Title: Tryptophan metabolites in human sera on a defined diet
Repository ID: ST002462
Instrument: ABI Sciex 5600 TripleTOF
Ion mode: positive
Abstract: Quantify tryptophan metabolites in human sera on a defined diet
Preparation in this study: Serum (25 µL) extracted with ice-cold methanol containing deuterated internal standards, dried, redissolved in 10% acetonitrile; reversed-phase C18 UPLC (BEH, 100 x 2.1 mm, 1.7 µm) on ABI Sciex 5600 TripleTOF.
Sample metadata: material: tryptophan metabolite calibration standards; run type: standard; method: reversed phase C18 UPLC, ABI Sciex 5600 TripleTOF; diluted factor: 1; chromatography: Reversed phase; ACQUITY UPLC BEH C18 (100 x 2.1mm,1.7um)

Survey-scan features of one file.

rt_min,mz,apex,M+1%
5.41,115.017,5.2e1,-
5.45,115.098,7.5e1,-
5.45,118.974,7.2e1,-
5.45,88.083,6.7e1,-
5.45,160.112,5.9e1,-
5.48,141.083,1.1e2,-
5.48,142.102,1.0e2,-
5.48,209.140,7.8e1,-
5.48,93.078,7.6e1,-
5.48,199.193,7.1e1,-
5.48,193.105,6.0e1,-
5.52,215.996,9.4e1,-
5.52,392.339,8.6e1,-
5.52,161.114,7.6e1,-
5.52,217.028,6.5e1,-
5.56,138.993,2.0e2,-
5.56,165.108,1.3e2,-
5.56,234.889,9.8e1,-
5.56,111.126,9.1e1,-
5.56,171.164,8.8e1,-
5.56,147.061,7.2e1,-
5.56,173.999,6.9e1,-
5.56,372.151,6.4e1,-
5.56,155.122,6.0e1,-
5.56,125.073,5.4e1,-
5.60,97.961,2.0e2,-
5.60,176.994,8.8e1,-
5.60,193.939,8.6e1,-
5.60,260.917,7.8e1,-
5.60,116.081,7.0e1,-
5.60,148.951,6.6e1,-
5.60,85.035,5.9e1,-
5.60,109.039,4.3e1,-
5.64,102.962,1.9e2,-
5.64,151.127,1.6e2,-
5.64,144.998,1.5e2,-
5.64,227.162,1.4e2,-
5.64,144.081,1.4e2,-
5.64,225.283,1.3e2,-
5.64,116.938,1.2e2,-
5.64,149.076,1.2e2,-
5.64,121.077,1.1e2,-
5.64,221.141,1.1e2,-
5.64,131.943,1.0e2,-
5.64,137.977,8.9e1,-
5.64,108.054,8.8e1,-
5.64,156.117,7.1e1,-
5.64,122.072,6.3e1,-
5.64,265.137,6.2e1,-
5.64,179.004,5.5e1,-
5.64,104.967,4.5e1,-
5.68,162.992,5.6e1,-
5.71,129.966,7.1e1,-
5.75,61.012,1.5e2,-
5.75,135.058,1.2e2,-
5.75,53.847,9.8e1,-
5.75,68.998,9.0e1,-
5.75,109.075,8.4e1,-
5.75,102.022,8.0e1,-
5.75,100.121,5.3e1,-
5.75,56.015,4.6e1,-
5.75,76.938,4.5e1,-
5.79,110.018,1.6e2,-
5.79,107.095,1.1e2,-
5.79,147.058,5.3e1,-
5.83,141.107,6.3e1,-
5.87,169.106,1.6e2,-
5.87,123.128,6.6e1,-
5.94,191.125,1.9e2,-
5.94,154.104,1.8e2,-
5.94,193.106,1.6e2,-
5.94,192.970,1.3e2,-
5.94,210.959,1.3e2,-
5.94,141.998,1.2e2,-
5.94,188.078,1.2e2,-
5.94,215.998,1.2e2,-
5.94,144.974,1.2e2,-
5.94,209.969,1.1e2,-
5.94,207.972,1.1e2,-
5.94,301.180,1.0e2,-
5.94,101.069,1.0e2,-
5.94,309.243,1.0e2,-
5.94,105.964,9.4e1,-
5.94,223.090,9.3e1,-
5.94,206.111,7.7e1,-
5.94,195.124,7.5e1,-
5.94,128.119,6.8e1,-
5.98,279.126,2.1e2,-
5.98,155.096,1.6e2,-
5.98,383.343,1.5e2,-
5.98,261.158,1.1e2,-
5.98,237.968,9.6e1,-
5.98,242.920,7.9e1,-
5.98,139.975,7.9e1,-
5.98,165.080,7.4e1,-
5.98,137.978,5.7e1,-
5.98,170.100,4.6e1,-
6.06,197.104,9.9e1,-
6.06,153.071,7.9e1,-
6.06,184.123,5.9e1,-
6.06,77.946,3.5e1,-
6.10,181.000,1.1e2,-
6.10,75.951,1.1e2,-
6.10,200.096,7.0e1,-
6.17,122.092,9.3e1,-
6.21,187.246,2.0e2,-
6.21,105.944,4.6e1,-
6.25,230.131,2.1e2,-
6.25,158.100,1.8e2,-
6.25,371.360,1.7e2,-
6.25,185.112,1.7e2,-
6.25,187.080,1.6e2,-
6.25,160.979,1.5e2,-
6.25,103.966,1.4e2,-
6.25,188.034,1.4e2,-
6.25,355.114,1.4e2,-
6.25,367.347,1.3e2,-
6.25,104.018,1.3e2,-
6.25,174.002,1.3e2,-
6.25,127.091,1.2e2,-
6.25,127.974,1.2e2,-
6.25,139.091,1.1e2,-
6.25,151.129,1.1e2,-
6.25,138.070,1.1e2,-
6.25,133.041,9.9e1,-
6.25,191.129,9.5e1,-
6.25,125.073,9.3e1,-
6.29,97.963,2.2e2,-
6.29,70.996,2.0e2,-
6.29,169.113,1.2e2,-
6.29,176.994,1.2e2,-
6.29,81.023,7.3e1,-
6.29,235.125,6.1e1,-
6.29,79.060,3.8e1,-
6.33,181.103,2.2e2,-
6.33,241.914,2.2e2,-
6.33,218.892,2.0e2,-
6.33,217.029,1.8e2,-
6.33,171.098,1.6e2,-
6.33,213.947,1.6e2,-
6.33,183.127,1.4e2,-
6.33,131.132,1.4e2,-
6.33,110.019,1.4e2,-
6.33,384.346,1.2e2,-
6.33,119.101,1.0e2,-
6.33,184.982,9.7e1,-
6.33,127.087,8.7e1,-
6.33,226.984,7.1e1,-
6.33,88.083,6.1e1,-
6.33,56.014,4.9e1,-
6.37,129.081,1.7e2,-
6.37,153.070,1.4e2,-
6.37,85.001,1.2e2,-
6.37,204.067,1.1e2,-
6.37,102.100,1.1e2,-
6.37,209.964,1.1e2,-
6.37,253.986,9.6e1,-
6.37,134.081,8.4e1,-
6.37,82.020,7.2e1,-
6.37,87.051,7.0e1,-
6.37,116.081,6.5e1,-
6.37,148.991,6.2e1,-
6.37,89.068,4.3e1,-
6.40,152.085,2.0e2,-
6.40,392.336,1.8e2,-
6.40,137.111,1.7e2,-
6.40,135.094,1.7e2,-
6.40,246.891,1.7e2,-
6.40,184.906,1.6e2,-
6.40,139.125,1.6e2,-
6.40,113.045,1.6e2,-
6.40,143.950,1.6e2,-
6.40,156.083,1.5e2,-
6.40,146.947,1.4e2,-
6.40,186.007,1.4e2,-
6.40,95.093,1.4e2,-
6.40,179.126,1.4e2,-
6.40,125.998,1.3e2,-
6.40,108.970,1.2e2,-
6.40,218.953,1.2e2,-
6.40,141.083,1.2e2,-
6.40,79.005,1.2e2,-
6.40,213.911,1.2e2,-
6.40,86.947,1.1e2,-
6.40,165.108,1.1e2,-
6.40,112.085,1.1e2,-
6.40,234.890,1.0e2,-
6.40,207.972,8.1e1,-
6.44,358.247,1.9e2,-
6.44,261.159,1.5e2,-
6.44,242.917,1.5e2,-
6.44,139.978,1.2e2,-
6.44,209.141,1.1e2,-
6.44,201.031,8.3e1,-
6.44,258.128,8.1e1,-
6.44,169.142,8.0e1,-
6.44,163.093,8.0e1,-
6.44,237.939,7.8e1,-
6.44,143.005,7.6e1,-
6.44,202.131,6.3e1,-
6.44,150.945,5.9e1,-
6.48,170.106,1.4e2,-
6.48,144.006,8.3e1,-
6.56,138.994,1.7e2,-
6.56,175.058,1.2e2,-
6.56,219.923,1.1e2,-
6.56,121.039,9.4e1,-
6.56,132.016,8.0e1,-
6.56,137.978,6.1e1,-
6.60,393.347,1.8e2,-
6.60,212.907,1.5e2,-
6.60,151.938,1.4e2,-
6.60,127.971,1.4e2,-
6.60,124.051,1.4e2,-
6.60,373.149,1.3e2,-
6.60,183.093,1.2e2,-
6.60,158.135,1.1e2,-
6.60,93.077,1.1e2,-
6.60,253.938,1.0e2,-
6.60,104.080,9.9e1,-
6.60,227.167,9.7e1,-
6.60,143.096,8.3e1,-
6.60,127.987,6.7e1,-
6.60,132.114,6.6e1,-
6.60,96.669,5.9e1,-
6.60,267.018,5.2e1,-
6.63,261.162,8.3e1,-
6.63,95.057,4.5e1,-
6.67,129.983,2.2e2,-
6.67,128.085,2.2e2,-
6.67,107.095,1.8e2,-
6.67,246.892,1.8e2,-
6.67,201.099,1.7e2,-
6.67,163.958,1.6e2,-
6.67,191.956,1.6e2,-
6.67,223.196,1.5e2,-
6.67,187.979,1.4e2,-
6.67,214.921,1.4e2,-
6.67,183.119,1.4e2,-
6.67,157.101,1.4e2,-
6.67,126.067,1.4e2,-
6.67,151.091,1.3e2,-
6.67,147.040,1.3e2,-
6.67,136.126,1.3e2,-
6.67,181.142,1.3e2,-
6.67,113.117,1.2e2,-
6.67,94.073,1.1e2,-
6.67,131.943,9.8e1,-
6.67,179.099,9.4e1,-
6.67,170.100,9.1e1,-
6.67,244.988,7.9e1,-
6.67,223.155,7.0e1,-
6.67,53.943,6.7e1,-
6.67,189.888,5.9e1,-
6.71,113.070,1.1e2,-
6.71,125.107,1.0e2,-
6.71,81.023,4.8e1,-
6.75,225.283,2.2e2,-
6.75,91.513,2.0e2,-
6.75,134.085,2.0e2,-
6.75,180.129,1.9e2,-
6.75,122.093,1.8e2,-
6.75,87.951,1.8e2,-
6.75,99.958,1.7e2,-
6.75,150.143,1.6e2,-
6.75,225.938,1.6e2,-
6.75,239.267,1.5e2,-
6.75,142.100,1.4e2,-
6.75,100.084,1.4e2,-
6.75,145.064,1.4e2,-
6.75,210.962,1.4e2,-
6.75,132.976,1.4e2,-
6.75,221.142,1.3e2,-
6.75,327.120,1.3e2,-
6.75,276.942,1.3e2,-
6.75,197.113,1.2e2,-
6.75,133.041,1.2e2,-
6.75,195.969,1.2e2,-
6.75,206.045,1.2e2,-
6.75,186.004,1.1e2,-
6.75,123.092,1.1e2,-
6.75,139.052,1.0e2,-
6.75,115.098,1.0e2,-
6.75,119.969,1.0e2,-
6.75,130.099,9.8e1,-
6.75,178.142,9.7e1,-
6.75,199.193,7.4e1,-
6.75,148.110,6.9e1,-
6.75,129.966,6.4e1,-
6.75,127.065,6.1e1,-
6.79,241.915,1.2e2,-
6.79,75.050,6.1e1,-
6.79,72.086,5.5e1,-
6.83,53.847,1.4e2,-
6.83,76.938,5.0e1,-
6.83,97.073,5.0e1,-
6.86,313.184,2.2e2,-
6.86,195.141,2.1e2,-
6.86,124.099,2.1e2,-
6.86,270.315,1.7e2,-
6.86,218.132,1.6e2,-
6.86,271.298,1.6e2,-
6.86,138.001,1.6e2,-
6.86,413.322,1.5e2,-
6.86,351.347,1.5e2,-
6.86,174.094,1.5e2,-
6.86,223.122,1.5e2,-
6.86,372.152,1.4e2,-
6.86,217.027,1.3e2,-
6.86,240.122,1.2e2,-
6.86,305.194,1.2e2,-
6.86,279.192,1.1e2,-
6.86,148.949,1.0e2,-
6.86,164.160,9.8e1,-
6.86,224.098,9.8e1,-
6.86,247.919,8.8e1,-
6.86,154.108,8.4e1,-
6.86,121.076,7.8e1,-
6.86,100.121,7.1e1,-
6.86,190.016,6.5e1,-
6.86,114.067,6.3e1,-
6.86,229.242,6.0e1,-
6.90,183.124,9.4e1,-
6.90,140.976,7.0e1,-
6.90,104.963,6.9e1,-
6.90,115.087,6.1e1,-
6.90,144.011,5.7e1,-
6.94,197.933,1.4e2,-
6.94,207.124,1.3e2,-
6.98,127.051,1.4e2,-
6.98,68.999,1.0e2,-
6.98,155.986,6.8e1,-
6.98,182.101,5.6e1,-
6.98,87.931,3.8e1,-
7.02,188.078,1.7e2,-
7.02,246.890,1.3e2,-
7.02,209.101,1.1e2,-
7.02,207.199,1.1e2,-
7.02,111.054,1.0e2,-
7.02,206.048,9.9e1,-
7.02,168.120,9.6e1,-
7.02,193.936,8.8e1,-
7.02,141.084,8.8e1,-
7.02,160.114,8.0e1,-
7.02,139.976,7.5e1,-
7.05,149.060,1.9e2,-
7.05,85.002,1.0e2,-
7.05,258.129,6.9e1,-
7.09,187.978,1.2e2,-
7.09,118.973,1.1e2,-
7.09,144.998,8.3e1,-
7.13,235.197,1.3e2,-
7.13,213.140,9.2e1,-
7.13,245.915,8.9e1,-
7.13,186.003,7.5e1,-
7.13,219.127,7.5e1,-
7.13,223.093,5.9e1,-
7.17,211.128,9.1e1,-
7.17,243.154,7.1e1,-
7.17,163.090,6.6e1,-
7.17,91.020,6.1e1,-
7.21,134.085,5.7e1,-
7.25,200.094,5.8e1,-
7.32,336.172,9.3e1,-
7.36,258.916,1.5e2,-
7.36,116.983,1.4e2,-
7.36,120.092,1.3e2,-
7.36,260.970,1.1e2,-
7.36,137.075,1.0e2,-
7.36,172.882,6.8e1,-
7.36,351.348,6.7e1,-
7.36,145.052,6.4e1,-
7.36,243.996,6.2e1,-
7.36,104.965,4.2e1,-
7.36,70.947,3.6e1,-
7.40,223.935,1.5e2,-
7.40,151.094,8.3e1,-
7.40,242.922,7.8e1,-
7.40,154.103,7.1e1,-
7.40,223.159,5.2e1,-
7.55,135.960,2.1e2,-
7.55,223.197,2.0e2,-
7.55,138.001,1.9e2,-
7.55,115.951,1.7e2,-
7.55,151.939,1.7e2,-
7.55,153.144,1.6e2,-
7.55,186.006,1.6e2,-
7.55,173.982,1.5e2,-
7.55,171.166,1.4e2,-
7.55,100.942,1.4e2,-
7.55,186.242,1.3e2,-
7.55,268.134,1.3e2,-
7.55,192.161,1.3e2,-
7.55,129.081,1.3e2,-
7.55,91.512,1.3e2,-
7.55,141.084,1.2e2,-
7.55,227.168,1.1e2,-
7.55,269.173,1.1e2,-
7.55,132.016,1.1e2,-
7.55,144.081,1.1e2,-
